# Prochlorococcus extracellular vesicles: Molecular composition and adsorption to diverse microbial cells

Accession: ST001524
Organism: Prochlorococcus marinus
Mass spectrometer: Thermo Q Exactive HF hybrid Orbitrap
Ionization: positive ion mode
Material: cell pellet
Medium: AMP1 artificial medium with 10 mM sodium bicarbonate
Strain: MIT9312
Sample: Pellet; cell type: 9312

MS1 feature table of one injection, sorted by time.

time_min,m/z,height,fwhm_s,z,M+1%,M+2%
5.41,415.212,8.3e4,209,-,-,-
5.43,177.088,4.2e5,17,-,-,-
5.43,105.045,6.6e4,302,-,-,-
5.44,347.150,1.5e5,14,-,-,-
5.44,80.948,1.1e5,23,-,-,-
5.44,104.107,6.7e4,7,-,-,-
5.46,386.042,4.7e5,16,-,-,-
5.46,109.051,6.9e4,15,-,-,-
5.48,119.035,1.8e5,17,-,-,-
5.48,160.062,1.6e5,19,-,-,-
5.48,447.095,1.6e5,16,-,-,-
5.49,521.097,1.3e5,12,-,-,-
5.54,116.107,3.2e5,14,-,-,-
5.55,178.072,7.6e4,39,-,-,-
5.57,526.149,8.2e4,14,-,-,-
5.68,350.327,5.9e4,53,-,-,-
5.71,183.143,5.9e4,11,-,-,-
5.83,408.368,6.6e4,192,-,-,-
5.86,323.056,9.5e4,38,-,-,-
5.86,405.110,8.1e4,54,-,-,-
5.87,391.094,6.8e5,178,1,9,-
5.89,532.203,5.8e4,7,-,-,-
5.90,381.110,2.7e5,115,-,-,-
5.92,395.125,2.1e5,53,-,-,-
5.92,438.379,1.2e5,177,-,-,-
5.92,167.118,7.4e4,273,-,-,-
5.92,140.682,6.0e4,36,-,-,-
5.92,141.547,5.9e4,45,-,-,-
5.97,139.098,5.1e5,37,-,-,-
5.97,166.072,1.4e5,20,-,-,-
5.97,219.068,7.8e4,19,-,-,-
5.97,183.143,6.2e4,32,-,-,-
5.98,181.059,2.6e5,20,-,-,-
5.98,172.170,1.5e5,24,-,-,-
5.98,234.039,6.2e4,15,-,-,-
6.00,98.097,1.0e5,40,-,-,-
6.03,259.091,8.0e4,15,-,-,-
6.03,399.251,6.2e4,33,-,-,-
6.03,163.033,5.8e4,17,-,-,-
6.05,197.080,1.7e5,20,-,-,-
6.06,194.067,1.7e5,23,-,-,-
6.06,152.057,1.4e5,23,-,-,-
6.11,314.092,3.9e5,31,1,14,-
6.11,162.076,6.3e4,81,-,-,-
6.16,168.946,3.3e5,9,-,-,-
6.16,184.920,1.2e5,10,-,-,-
6.16,209.165,7.2e4,264,-,-,-
6.16,261.131,7.1e4,90,-,-,-
6.16,208.939,6.8e4,19,-,-,-
6.16,147.959,5.8e4,14,-,-,-
6.17,288.290,8.7e4,221,-,-,-
6.17,267.226,7.3e4,60,-,-,-
6.17,195.149,6.7e4,69,-,-,-
6.17,555.318,5.8e4,97,-,-,-
6.19,160.133,1.4e5,22,-,-,-
6.19,201.160,1.3e5,37,-,-,-
6.19,380.875,7.2e4,10,-,-,-
6.19,411.989,6.9e4,93,-,-,-
6.19,210.112,6.6e4,161,-,-,-
6.19,146.925,5.9e4,47,-,-,-
6.20,139.123,3.6e5,316,-,-,-
6.20,395.364,6.5e4,16,-,-,-
6.22,141.085,7.9e4,6,-,-,-
6.28,237.233,9.3e4,258,-,-,-
6.36,134.118,3.9e5,34,-,-,-
6.36,115.123,1.5e5,126,-,-,-
6.36,103.055,7.3e4,25,-,-,-
6.41,238.191,6.5e4,54,-,-,-
6.43,229.191,2.3e5,320,-,-,-
6.43,272.295,1.9e5,283,-,-,-
6.43,245.186,1.3e5,306,-,-,-
6.43,144.081,1.0e5,49,-,-,-
6.43,227.103,6.5e4,68,-,-,-
6.44,263.124,7.3e4,90,-,-,-
6.47,174.137,3.1e5,25,-,-,-
6.52,240.143,6.1e4,209,-,-,-
6.57,128.131,1.7e5,25,-,-,-
6.58,252.207,9.7e4,286,-,-,-
6.60,200.033,8.4e4,15,-,-,-
6.62,239.139,4.7e5,268,-,-,-
6.62,199.181,3.8e5,25,1,13,-
6.62,126.077,9.6e4,125,-,-,-
6.62,183.144,7.7e4,14,-,-,-
6.63,210.160,1.0e5,187,-,-,-
6.70,439.102,9.8e4,99,-,-,-
6.73,207.018,1.3e5,173,-,-,-
6.73,172.976,7.9e4,22,-,-,-
6.74,426.156,1.4e5,14,-,-,-
6.74,300.192,7.0e4,41,-,-,-
6.74,118.455,5.7e4,9,-,-,-
6.76,485.219,1.7e5,10,-,-,-
6.77,450.155,6.4e4,24,-,-,-
6.79,508.210,1.1e5,16,-,-,-
6.81,101.116,2.7e5,16,-,-,-
6.81,112.062,6.6e4,32,-,-,-
6.82,119.120,2.6e5,13,-,-,-
6.82,440.172,1.7e5,17,-,-,-
6.82,92.037,7.3e4,317,-,-,-
6.84,165.077,1.7e5,162,-,-,-
6.88,119.129,1.5e5,8,-,-,-
6.88,125.090,1.3e5,138,-,-,-
6.88,99.069,7.4e4,146,-,-,-
6.93,112.076,8.4e4,157,-,-,-
6.95,165.114,1.9e5,243,-,-,-
6.95,182.129,7.8e4,190,-,-,-
6.95,230.046,6.8e4,82,-,-,-
6.96,113.082,1.9e5,275,-,-,-
6.96,331.223,1.7e5,54,-,-,-
6.96,153.102,1.1e5,328,-,-,-
6.96,208.181,7.6e4,225,-,-,-
6.96,140.118,5.7e4,14,-,-,-
6.98,208.064,3.0e5,24,-,-,-
6.98,140.682,7.0e4,43,-,-,-
6.98,240.143,5.8e4,27,-,-,-
6.99,144.066,1.5e5,23,-,-,-
6.99,196.144,6.7e4,205,-,-,-
7.01,130.159,3.0e5,340,-,-,-
7.01,96.081,8.3e4,246,-,-,-
7.02,114.067,6.2e5,514,-,-,-
7.02,259.255,6.5e4,56,-,-,-
7.02,172.072,5.9e4,64,-,-,-
7.04,127.062,2.2e5,305,-,-,-
7.04,89.071,1.2e5,190,-,-,-
7.04,194.048,7.8e4,25,-,-,-
7.06,159.113,7.8e4,234,-,-,-
7.06,209.013,5.9e4,137,-,-,-
7.06,90.055,5.9e4,30,-,-,-
7.07,266.054,8.6e4,20,-,-,-
7.09,99.075,2.7e5,347,-,-,-
7.09,455.189,1.5e5,13,-,-,-
7.10,250.080,3.9e5,18,-,-,-
7.10,228.098,3.6e5,17,-,-,-
7.13,203.184,2.0e5,5,-,-,-
7.17,182.078,8.4e4,38,-,-,-
7.17,192.088,7.7e4,85,-,-,-
7.17,209.103,6.0e4,141,-,-,-
7.18,144.077,2.0e5,251,-,-,-
7.18,452.147,1.3e5,172,-,-,-
7.18,300.192,6.3e4,60,-,-,-
7.18,138.078,6.1e4,20,-,-,-
7.20,196.108,7.4e4,112,-,-,-
7.20,113.084,6.0e4,55,-,-,-
7.20,473.147,5.8e4,84,-,-,-
7.21,193.002,7.1e4,180,-,-,-
7.21,176.139,6.2e4,16,-,-,-
7.26,339.141,1.5e5,10,-,-,-
7.26,183.124,7.8e4,215,-,-,-
7.26,130.050,7.1e4,24,-,-,-
7.26,112.095,6.0e4,6,-,-,-
7.28,130.061,1.5e5,359,-,-,-
7.29,144.102,1.7e5,45,-,-,-
7.29,178.109,1.7e5,252,-,-,-
7.29,161.082,1.2e5,192,-,-,-
7.29,153.113,9.1e4,133,-,-,-
7.31,135.067,1.6e5,194,-,-,-
7.31,177.077,1.2e5,94,-,-,-
7.31,111.075,1.2e5,125,-,-,-
7.31,187.098,9.9e4,129,-,-,-
7.31,150.077,6.9e4,65,-,-,-
7.32,113.108,1.5e5,56,-,-,-
7.32,252.157,8.2e4,13,-,-,-
7.32,275.099,7.5e4,23,-,-,-
7.34,175.059,1.2e5,13,-,-,-
7.35,134.033,7.1e5,13,-,-,-
7.35,228.207,1.5e5,49,-,-,-
7.35,113.048,1.3e5,9,-,-,-
7.37,115.095,7.4e4,343,-,-,-
7.38,127.073,1.4e5,17,-,-,-
7.40,102.092,3.7e5,25,-,-,-
7.40,102.055,3.6e5,21,-,-,-
7.40,187.108,1.9e5,96,-,-,-
7.40,150.006,8.9e4,12,-,-,-
7.40,114.055,7.6e4,56,-,-,-
7.40,398.077,6.6e4,8,-,-,-
7.42,127.050,2.0e5,109,-,-,-
7.42,143.081,1.6e5,103,-,-,-
7.42,131.081,1.2e5,110,-,-,-
7.42,205.108,9.9e4,136,-,-,-
7.42,181.097,9.3e4,59,-,-,-
7.42,216.124,7.8e4,107,-,-,-
7.42,197.103,7.1e4,156,-,-,-
7.43,234.134,8.3e4,67,-,-,-
7.45,587.453,1.5e5,177,-,-,-
7.46,227.065,3.5e5,24,-,-,-
7.46,205.083,1.1e5,25,-,-,-
7.46,165.054,7.6e4,23,-,-,-
7.48,226.211,9.9e4,136,-,-,-
7.49,531.201,3.9e5,98,-,-,-
7.49,149.082,3.9e5,367,-,-,-
7.49,186.124,1.9e5,135,-,-,-
7.49,193.109,1.8e5,162,-,-,-
7.49,150.066,1.1e5,167,-,-,-
7.49,202.013,9.1e4,25,-,-,-
7.49,173.082,7.6e4,122,-,-,-
7.49,208.119,6.7e4,140,-,-,-
7.49,198.124,6.4e4,153,-,-,-
7.49,208.021,6.4e4,27,-,-,-
7.49,236.164,6.1e4,28,-,-,-
7.49,173.128,6.1e4,83,-,-,-
7.49,555.318,6.0e4,13,-,-,-
